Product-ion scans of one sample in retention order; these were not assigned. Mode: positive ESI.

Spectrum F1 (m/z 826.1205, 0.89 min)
ions = [(146.0610, 4), (188.0714, 25), (189.0730, 9), (205.0975, 7), (249.0651, 2), (622.0278, 100), (623.0293, 19)]

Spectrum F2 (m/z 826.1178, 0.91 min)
ions = [(134.9981, 3), (146.0593, 3), (160.0933, 3), (175.0311, 5), (188.0705, 56), (189.0872, 4), (205.0961, 14), (222.0722, 4), (227.0839, 6), (249.0649, 6), (425.0174, 2), (444.9008, 3), (477.9903, 3), (490.8242, 3), (505.4138, 3), (512.4959, 4), (518.5079, 3), (567.1777, 3), (605.1241, 4), (610.8847, 3), (621.9364, 3), (622.0291, 100), (623.0288, 9), (624.0210, 3), (644.0193, 4), (644.7443, 3), (671.0676, 3), (747.2382, 3)]

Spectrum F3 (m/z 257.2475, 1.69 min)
ions = [(74.9323, 28), (91.0570, 36), (120.9515, 36), (130.0525, 42), (133.0121, 65), (147.0427, 32), (154.9405, 29), (155.0835, 32), (157.1086, 31), (160.0222, 35), (167.0730, 69), (174.0375, 68), (180.8955, 33), (188.0530, 30), (215.0206, 28), (215.0696, 28), (216.0834, 46), (219.0375, 39), (242.0646, 100)]

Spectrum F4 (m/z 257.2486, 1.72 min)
ions = [(93.0707, 16), (94.9913, 10), (127.8856, 11), (133.0115, 35), (134.0203, 12), (137.0029, 10), (153.1459, 10), (161.0057, 21), (165.8980, 10), (172.0395, 12), (173.0289, 14), (174.0359, 12), (175.0530, 12), (175.1243, 14), (200.0579, 10), (201.0382, 14), (209.1118, 10), (216.0884, 12), (218.0228, 10), (238.9373, 10), (242.0646, 100)]

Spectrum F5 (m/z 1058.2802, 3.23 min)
ions = [(348.0815, 4), (374.0643, 4), (390.0397, 9), (392.0565, 4), (408.0529, 100), (409.0544, 25), (410.0560, 12), (552.0941, 23), (553.0947, 11), (554.1102, 7), (570.1076, 9), (714.1467, 14), (715.1500, 7), (716.1621, 3), (732.1719, 3), (876.2034, 14), (877.2077, 10), (878.1952, 3), (894.2245, 12), (895.2147, 9), (896.2239, 9), (897.2375, 4), (898.2217, 4), (1038.2704, 5), (1039.2570, 2), (1040.2471, 5), (1056.2657, 47), (1058.2769, 31)]

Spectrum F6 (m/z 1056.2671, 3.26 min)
ions = [(127.0365, 5), (348.0861, 11), (349.0840, 5), (374.0640, 5), (390.0445, 19), (391.0476, 5), (392.0512, 8), (408.0533, 100), (409.0551, 27), (410.0592, 7), (552.0977, 28), (553.0972, 9), (554.0944, 4), (570.0996, 5), (714.1489, 22), (715.1553, 11), (732.1577, 5), (876.2036, 17), (877.2010, 19), (878.1922, 11), (894.2094, 21), (895.2091, 11), (896.2177, 9), (896.2840, 4), (897.2284, 4), (1038.2490, 16), (1039.2833, 5), (1056.2605, 62)]

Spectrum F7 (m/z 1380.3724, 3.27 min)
ions = [(390.0408, 25), (391.0467, 5), (408.0541, 11), (409.0548, 5), (534.0877, 10), (535.0859, 5), (552.0964, 25), (553.0908, 6), (570.1212, 3), (672.1417, 3), (696.1398, 5), (714.1479, 100), (715.1542, 30), (716.1485, 10), (717.1556, 4), (876.2009, 56), (877.2097, 25), (878.2146, 9), (894.2090, 3), (1038.2551, 32), (1039.2579, 17), (1040.2588, 5), (1200.3080, 16), (1201.3175, 4), (1202.3243, 3), (1362.3942, 3), (1363.3390, 3), (1380.3693, 35)]

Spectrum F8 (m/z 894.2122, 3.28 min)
ions = [(348.0856, 13), (374.0630, 4), (390.0434, 11), (408.0528, 100), (409.0568, 20), (410.0561, 4), (552.0984, 14), (553.0978, 5), (570.1015, 3), (714.1490, 4), (715.1468, 3), (732.1577, 29), (733.1626, 10), (734.1686, 12), (735.1700, 3), (876.2009, 2), (894.2108, 40)]

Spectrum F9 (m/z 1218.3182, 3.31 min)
ions = [(390.0420, 27), (391.0468, 6), (408.0534, 12), (534.0829, 19), (535.0917, 5), (552.0960, 23), (553.0962, 5), (696.1394, 4), (714.1490, 100), (715.1522, 33), (716.1532, 9), (717.1517, 2), (876.2025, 52), (877.2060, 22), (878.2056, 9), (879.2216, 2), (1038.2535, 16), (1039.2627, 10), (1040.2554, 4), (1200.3087, 7), (1201.3086, 4), (1218.3207, 57)]

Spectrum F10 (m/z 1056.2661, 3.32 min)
ions = [(348.0835, 6), (374.0695, 10), (390.0419, 32), (391.0464, 6), (408.0537, 98), (409.0572, 20), (410.0518, 6), (552.0947, 81), (553.0990, 21), (554.0960, 8), (570.1042, 7), (696.1438, 9), (714.1502, 48), (715.1576, 16), (716.1541, 6), (840.1814, 21), (841.1775, 7), (858.1889, 6), (876.2023, 98), (877.2032, 34), (878.2059, 12), (894.2067, 21), (895.2101, 9), (896.2264, 6), (1038.2506, 18), (1039.2582, 10), (1040.2576, 5), (1056.2631, 100)]

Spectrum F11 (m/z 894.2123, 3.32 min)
ions = [(134.0356, 2), (348.0860, 15), (349.0882, 7), (374.0682, 3), (386.0044, 2), (390.0397, 19), (408.0532, 100), (409.0550, 22), (410.0610, 5), (525.5456, 2), (552.0908, 11), (553.1008, 3), (554.0977, 2), (570.1057, 4), (714.1567, 5), (732.1628, 31), (733.1661, 10), (734.1746, 11), (735.1635, 3), (876.2116, 3), (877.1948, 3), (894.2120, 39)]

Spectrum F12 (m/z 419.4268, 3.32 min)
ions = [(125.0254, 9), (129.0221, 10), (137.0206, 9), (140.0210, 9), (146.0197, 10), (162.9941, 12), (175.0256, 12), (177.0067, 10), (179.0457, 10), (191.0373, 27), (192.0458, 16), (200.0426, 32), (200.0964, 10), (201.0068, 11), (219.0217, 13), (237.0240, 18), (242.0516, 13), (261.0200, 16), (266.1070, 10), (279.0404, 16), (344.0412, 10), (348.0869, 63), (349.0944, 19), (374.0675, 66), (375.0794, 14), (390.0414, 100), (391.0509, 14), (408.0545, 28)]

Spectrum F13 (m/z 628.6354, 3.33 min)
ions = [(81.0348, 6), (184.0106, 4), (223.0607, 5), (240.0975, 5), (243.1318, 4), (261.0240, 5), (282.0703, 4), (303.0692, 5), (323.0482, 5), (348.0871, 4), (348.1323, 4), (371.1743, 4), (374.0785, 4), (375.0941, 5), (377.6582, 4), (390.0435, 100), (391.0403, 19), (392.0480, 7), (393.0469, 4), (423.0797, 16), (437.1607, 5), (441.0860, 19), (502.3023, 5), (544.9564, 5), (546.1450, 4), (553.1021, 5), (585.1400, 10), (586.1427, 4)]

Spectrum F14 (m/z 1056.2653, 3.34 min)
ions = [(109.0287, 3), (348.0885, 3), (374.0757, 5), (390.0442, 26), (391.0417, 8), (408.0539, 100), (409.0533, 9), (410.0546, 5), (552.0958, 57), (553.0926, 11), (554.0974, 9), (570.1046, 11), (696.1370, 6), (714.1458, 34), (715.1467, 11), (716.1621, 9), (840.1697, 14), (840.2191, 4), (841.1823, 4), (876.2011, 71), (877.1982, 25), (878.2004, 9), (894.2222, 16), (895.2076, 7), (896.2192, 5), (1038.2480, 13), (1039.2506, 3), (1056.2671, 62)]

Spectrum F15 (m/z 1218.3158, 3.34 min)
ions = [(134.0221, 4), (164.0600, 4), (269.0606, 6), (348.0834, 6), (390.0467, 16), (392.0422, 4), (408.0567, 15), (534.0863, 18), (552.1029, 27), (553.1043, 4), (714.1462, 100), (715.1475, 48), (716.1475, 6), (749.5528, 6), (790.1081, 4), (876.1983, 56), (877.2071, 28), (878.2036, 8), (1038.2578, 19), (1039.2637, 10), (1040.2439, 6), (1069.8512, 4), (1200.2917, 5), (1200.3563, 5), (1201.3287, 5), (1202.3182, 4), (1202.4922, 5), (1218.3229, 46)]

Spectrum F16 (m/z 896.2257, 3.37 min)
ions = [(348.0852, 18), (374.0676, 8), (375.0712, 2), (390.0424, 21), (391.0458, 6), (408.0533, 100), (408.1406, 2), (409.0574, 19), (410.0552, 8), (536.0972, 2), (552.0944, 37), (553.0920, 6), (554.0972, 5), (714.1498, 9), (715.1551, 5), (716.1542, 3), (717.1752, 2), (734.1738, 19), (735.1816, 9), (876.2006, 2), (894.2125, 17), (896.2250, 34)]

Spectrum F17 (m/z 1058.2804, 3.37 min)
ions = [(348.0876, 3), (390.0434, 29), (391.0460, 10), (408.0494, 14), (534.0835, 22), (535.0890, 6), (536.0864, 4), (552.0958, 21), (553.0932, 4), (696.1406, 4), (714.1483, 100), (715.1490, 38), (716.1492, 11), (858.2027, 2), (876.2017, 34), (877.1978, 10), (878.2068, 5), (1056.2581, 13), (1058.2810, 42)]

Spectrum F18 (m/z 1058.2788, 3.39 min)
ions = [(189.0114, 5), (390.0460, 36), (392.0414, 9), (408.0571, 12), (410.0621, 7), (534.0862, 30), (535.0856, 6), (536.1041, 4), (552.0989, 29), (553.0836, 9), (554.1029, 7), (678.1196, 6), (696.1561, 4), (714.1475, 100), (715.1449, 31), (716.1586, 15), (717.1440, 5), (718.1531, 7), (823.1725, 4), (838.4611, 5), (860.5453, 5), (875.8589, 4), (876.2141, 36), (877.2043, 11), (878.2155, 16), (896.2095, 6), (1056.2615, 16), (1058.2795, 51)]

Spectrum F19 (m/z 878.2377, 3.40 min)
ions = [(187.0854, 6), (245.0826, 9), (333.1565, 7), (374.0657, 8), (392.0816, 14), (393.0668, 6), (404.1341, 7), (408.0474, 16), (419.1315, 6), (460.9399, 6), (536.1176, 100), (537.1266, 39), (554.1329, 9), (555.1309, 9), (596.1469, 9), (651.6550, 6), (656.6486, 6), (680.1527, 15), (694.0068, 6), (698.1687, 57), (699.1837, 13), (700.1709, 7), (714.1428, 7), (776.7495, 6), (827.6105, 6), (858.3794, 6), (860.2075, 15), (878.2296, 56)]

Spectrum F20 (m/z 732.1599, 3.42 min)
ions = [(348.0865, 47), (349.0898, 9), (350.0879, 2), (374.0635, 22), (375.0696, 2), (390.0423, 16), (391.0754, 3), (408.0522, 100), (409.0558, 26), (410.0610, 6), (552.0917, 8), (553.0999, 4), (592.6985, 2), (622.0276, 2), (715.1431, 2), (732.1605, 25)]

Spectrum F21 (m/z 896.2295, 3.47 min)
ions = [(348.0864, 4), (349.0937, 3), (374.0735, 8), (390.0434, 99), (391.0481, 19), (392.0470, 6), (408.0530, 41), (409.0539, 8), (474.0708, 3), (534.0848, 35), (535.0871, 13), (536.0874, 2), (552.0967, 32), (553.0956, 11), (554.0937, 4), (570.1035, 2), (679.1235, 2), (696.1379, 4), (697.1416, 3), (698.1480, 2), (714.1492, 100), (715.1525, 33), (716.1490, 15), (717.1623, 2), (734.1602, 2), (876.2205, 3), (894.2065, 8), (896.2283, 68)]

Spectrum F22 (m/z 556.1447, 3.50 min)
ions = [(348.0855, 65), (349.0890, 15), (374.0671, 30), (375.0685, 6), (392.0767, 100), (393.0800, 23), (394.0861, 3), (556.1457, 37)]

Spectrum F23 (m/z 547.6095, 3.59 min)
ions = [(84.0816, 8), (164.0704, 8), (174.9865, 7), (176.9848, 9), (189.0109, 14), (202.0944, 7), (205.1435, 7), (210.0593, 8), (232.9731, 7), (243.0197, 8), (279.0457, 10), (297.0521, 10), (321.0402, 8), (326.9743, 7), (335.0921, 7), (337.0979, 7), (344.8394, 8), (365.0211, 9), (381.0784, 7), (390.0432, 100), (390.0945, 8), (391.0423, 24), (423.0790, 15), (435.8328, 7), (469.1084, 8), (473.0954, 8), (486.0127, 8), (530.2714, 7)]

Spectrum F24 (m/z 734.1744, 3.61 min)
ions = [(348.0870, 14), (349.0910, 3), (374.0653, 9), (390.0419, 100), (391.0460, 23), (392.0422, 5), (408.0537, 26), (409.0594, 5), (410.0637, 2), (474.0640, 2), (534.0846, 18), (535.0847, 7), (552.0949, 13), (553.0966, 5), (554.0983, 2), (734.1739, 36)]

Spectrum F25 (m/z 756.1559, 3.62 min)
ions = [(136.0602, 5), (150.0918, 7), (175.1244, 6), (192.0472, 8), (222.1636, 6), (289.0928, 9), (296.0934, 6), (298.1406, 6), (333.2073, 7), (349.1069, 16), (367.1208, 71), (368.1214, 11), (390.0435, 11), (405.0481, 6), (439.1949, 6), (453.1536, 6), (523.0895, 6), (541.1326, 6), (575.6805, 6), (579.8901, 7), (612.0219, 7), (621.9236, 6), (622.0235, 11), (669.1533, 6), (691.3282, 9), (713.8772, 6), (720.3151, 6), (756.1544, 100)]

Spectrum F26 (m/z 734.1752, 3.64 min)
ions = [(198.0865, 2), (348.0853, 17), (349.0904, 4), (374.0645, 15), (375.0699, 4), (390.0425, 100), (390.1085, 3), (391.0474, 30), (392.0457, 10), (408.0553, 48), (409.0627, 16), (411.0511, 2), (411.9751, 2), (472.0624, 2), (474.0533, 3), (534.0818, 31), (535.0897, 9), (552.0927, 16), (553.0992, 8), (620.2656, 2), (651.0420, 2), (716.1517, 2), (732.1594, 3), (734.1753, 42)]

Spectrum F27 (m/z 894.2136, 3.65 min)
ions = [(143.0168, 3), (282.2615, 3), (374.0605, 9), (386.2241, 3), (390.0436, 59), (390.2073, 3), (391.0483, 11), (408.0524, 11), (409.0646, 4), (473.9279, 3), (492.0864, 4), (534.0833, 7), (535.0880, 5), (552.0978, 100), (553.0991, 20), (554.1059, 9), (570.1128, 6), (696.1430, 5), (697.1360, 6), (714.1444, 73), (715.1500, 32), (716.1554, 15), (732.1791, 3), (735.9474, 3), (772.5868, 3), (876.1938, 9), (877.2049, 3), (894.2098, 60)]

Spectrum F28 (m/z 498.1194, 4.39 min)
ions = [(97.0327, 8), (110.0694, 5), (137.0568, 5), (191.0881, 6), (195.0737, 6), (226.9705, 5), (237.1623, 5), (251.1486, 5), (270.1732, 4), (283.9585, 4), (313.0273, 5), (313.1395, 5), (320.0675, 8), (325.9169, 5), (329.9620, 5), (335.7053, 6), (347.0808, 40), (348.0862, 100), (348.1364, 10), (349.0863, 18), (360.0789, 6), (391.0592, 6), (391.1122, 6), (401.1231, 5), (406.2341, 5), (424.3036, 5), (481.2846, 6), (498.1155, 68)]

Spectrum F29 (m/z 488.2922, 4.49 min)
ions = [(95.0832, 5), (99.0468, 6), (119.0836, 5), (133.1033, 5), (135.0017, 8), (159.1166, 9), (187.0473, 7), (191.1376, 6), (197.1148, 6), (201.1230, 5), (215.1384, 9), (223.1473, 5), (229.1528, 10), (235.1526, 8), (259.1713, 11), (283.2018, 6), (301.2134, 7), (302.2165, 6), (310.1182, 5), (326.1968, 6), (335.2403, 12), (353.2447, 39), (354.2552, 23), (356.9391, 5), (371.2598, 100), (372.2617, 28), (381.2787, 6), (413.1934, 5)]

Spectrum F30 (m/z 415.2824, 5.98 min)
ions = [(81.0708, 5), (81.0895, 4), (124.1200, 3), (133.0612, 4), (148.1230, 3), (161.1320, 3), (189.1590, 3), (196.1093, 3), (215.1707, 4), (226.9281, 3), (232.0983, 3), (237.1708, 3), (242.0902, 3), (247.1710, 3), (251.1722, 4), (275.1166, 4), (281.9960, 3), (286.1259, 4), (311.1879, 4), (325.1893, 3), (341.2330, 3), (359.2598, 6), (363.0167, 4), (381.1977, 3), (398.1985, 3), (413.2646, 100), (413.3339, 6), (415.2836, 18)]

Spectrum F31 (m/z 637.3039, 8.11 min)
ions = [(141.0663, 2), (147.1152, 6), (148.1165, 3), (161.1292, 2), (184.0692, 4), (227.0446, 3), (239.0460, 10), (243.0144, 2), (337.0233, 21), (337.1041, 2), (338.0289, 4), (393.0833, 48), (394.0862, 10), (395.0943, 2), (399.2159, 3), (406.9839, 2), (411.1140, 2), (469.1156, 8), (470.1260, 4), (491.7800, 2), (525.1797, 50), (526.1814, 12), (527.1873, 3), (581.2410, 100), (581.4094, 3), (582.2466, 26), (583.2463, 8), (637.3056, 32)]

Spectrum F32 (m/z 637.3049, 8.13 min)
ions = [(127.9809, 5), (135.0860, 7), (147.1139, 20), (153.0934, 5), (239.0441, 7), (240.0583, 4), (257.0664, 5), (278.0948, 4), (293.9517, 4), (295.1119, 5), (308.8783, 5), (313.2693, 4), (337.0249, 43), (387.0697, 6), (393.0475, 4), (393.0848, 47), (394.0884, 11), (469.1157, 12), (470.1086, 7), (525.1758, 39), (526.1705, 12), (581.1815, 4), (581.2402, 100), (582.2452, 40), (583.2426, 5), (600.1478, 4), (635.4956, 4), (637.3105, 14)]

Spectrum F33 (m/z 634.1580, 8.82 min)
ions = [(184.8951, 5), (223.0604, 8), (225.0489, 16), (226.9037, 5), (282.7917, 5), (285.0076, 4), (289.0038, 10), (301.0591, 12), (303.0682, 10), (305.0297, 4), (337.2682, 5), (356.0702, 9), (358.0511, 4), (361.0280, 5), (370.7397, 6), (374.0871, 10), (433.0761, 5), (454.9003, 5), (598.9173, 4), (634.1496, 100)]

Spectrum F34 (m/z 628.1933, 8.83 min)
ions = [(167.0557, 20), (223.0643, 93), (224.0673, 11), (225.0441, 71), (226.0467, 16), (227.0226, 10), (239.1014, 6), (267.0004, 30), (268.9839, 6), (281.0507, 16), (285.0110, 67), (286.0099, 16), (297.0822, 7), (299.0622, 81), (300.0612, 22), (303.0198, 39), (304.0190, 6), (341.0161, 11), (355.0719, 100), (356.0716, 60), (357.0690, 29), (359.0262, 26), (360.0261, 8), (361.0268, 12), (371.1023, 24), (373.0800, 15), (429.0862, 9), (430.1007, 6)]

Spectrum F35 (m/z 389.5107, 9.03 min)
ions = [(111.0461, 5), (149.0233, 100), (150.0253, 6), (159.0527, 4), (167.0354, 5), (225.0381, 4), (263.9805, 5), (315.0061, 3), (387.2462, 11), (387.2715, 11)]

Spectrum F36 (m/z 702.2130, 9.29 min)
ions = [(167.0540, 15), (223.0633, 43), (224.0641, 8), (225.0450, 37), (239.0951, 7), (267.0056, 8), (281.0535, 16), (282.0481, 9), (285.0089, 37), (286.0107, 16), (299.0593, 62), (300.0616, 13), (301.0568, 5), (303.0212, 9), (341.0219, 12), (343.0005, 7), (355.0693, 100), (356.0704, 26), (357.0638, 22), (359.0279, 62), (360.0309, 16), (371.1021, 22), (373.0760, 21), (429.0886, 18), (430.0937, 10), (431.0829, 8), (445.1198, 10), (446.1210, 7)]

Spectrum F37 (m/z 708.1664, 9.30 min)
ions = [(130.9750, 5), (184.8987, 4), (217.0735, 4), (223.0643, 4), (225.0639, 5), (231.0926, 6), (285.0145, 6), (299.0601, 7), (300.0620, 5), (301.0599, 13), (302.0631, 5), (305.0461, 5), (306.0166, 6), (310.3074, 4), (338.3183, 6), (344.0295, 4), (355.0729, 7), (356.0757, 7), (357.0660, 15), (358.0749, 13), (359.0268, 11), (360.0219, 5), (361.0337, 10), (375.1016, 4), (430.0843, 4), (447.1071, 4), (622.0334, 7), (708.1671, 100)]

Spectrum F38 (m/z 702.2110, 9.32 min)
ions = [(167.0540, 12), (168.0616, 7), (189.0698, 7), (223.0621, 49), (224.0636, 13), (225.0421, 34), (281.0515, 18), (284.8106, 8), (285.0070, 19), (299.0581, 54), (299.0910, 11), (300.0657, 13), (302.0551, 9), (303.0147, 7), (304.0202, 8), (316.2009, 7), (342.0193, 7), (355.0696, 100), (356.0687, 23), (357.0653, 8), (358.0605, 9), (359.0314, 31), (360.0308, 20), (361.0233, 8), (371.0959, 17), (373.0798, 17), (429.1000, 10), (430.0959, 11)]

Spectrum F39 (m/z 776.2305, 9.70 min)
ions = [(167.0570, 6), (223.0623, 31), (224.0652, 5), (225.0437, 16), (266.9995, 5), (281.0493, 11), (285.0104, 18), (286.0088, 8), (297.0782, 9), (299.0612, 53), (300.0638, 11), (301.0634, 6), (303.0176, 10), (341.0192, 10), (355.0695, 100), (356.0687, 41), (357.0696, 13), (359.0253, 37), (360.0283, 15), (361.0249, 8), (371.0987, 33), (372.0995, 8), (373.0877, 13), (375.0755, 8), (415.0319, 6), (429.0928, 14), (430.0951, 5), (445.1180, 8)]

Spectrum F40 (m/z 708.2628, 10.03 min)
ions = [(190.8989, 3), (317.0599, 3), (333.0685, 3), (335.0604, 2), (433.1170, 6), (435.1143, 2), (461.0645, 3), (651.2028, 12), (652.2108, 2), (653.1929, 4), (667.2344, 100), (667.7430, 8), (668.2385, 41), (668.7328, 5), (669.2326, 61), (669.7396, 5), (670.2294, 11), (671.2101, 5), (685.2362, 7), (686.2543, 4), (687.2371, 4), (708.2634, 4)]

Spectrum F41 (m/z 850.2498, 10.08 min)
ions = [(167.0586, 9), (223.0630, 26), (225.0462, 16), (239.0981, 5), (266.9973, 6), (281.0503, 12), (285.0104, 22), (286.0073, 9), (297.0810, 6), (299.0609, 50), (300.0614, 12), (301.0615, 7), (303.0192, 8), (341.0169, 12), (355.0687, 100), (356.0699, 35), (357.0675, 19), (359.0296, 43), (360.0314, 11), (361.0322, 12), (371.1011, 20), (372.1044, 8), (373.0801, 16), (415.0306, 6), (429.0887, 18), (430.0909, 7), (431.0844, 6), (445.1240, 6)]

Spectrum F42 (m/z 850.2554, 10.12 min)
ions = [(138.8999, 7), (140.9044, 7), (167.0526, 18), (223.0620, 17), (227.0229, 10), (239.0969, 7), (268.9861, 9), (281.0530, 18), (285.0067, 19), (299.0607, 36), (301.0494, 7), (303.0188, 16), (337.1634, 7), (341.0135, 17), (355.0703, 100), (356.0719, 23), (357.0721, 20), (359.0241, 10), (360.0282, 13), (371.0989, 25), (372.1041, 9), (373.0851, 21), (374.0799, 12), (410.8935, 8), (415.0367, 19), (429.0885, 14), (430.0760, 7), (505.1167, 7)]

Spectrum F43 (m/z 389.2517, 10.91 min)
ions = [(149.0204, 6), (176.0659, 5), (199.9863, 5), (224.9878, 6), (249.1455, 7), (271.0542, 6), (275.1557, 5), (341.1903, 5), (387.2700, 36), (389.2488, 100)]

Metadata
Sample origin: Mus musculus
Instrument: impact
Method: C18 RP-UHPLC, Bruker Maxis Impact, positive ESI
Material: caecum tissue
Extract: methanol-water (1:1)
Health: colorectal cancer
Dataset: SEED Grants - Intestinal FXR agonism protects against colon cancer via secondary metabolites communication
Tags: SEED Grants, Mouse, GNPS, Metabolomics
Repository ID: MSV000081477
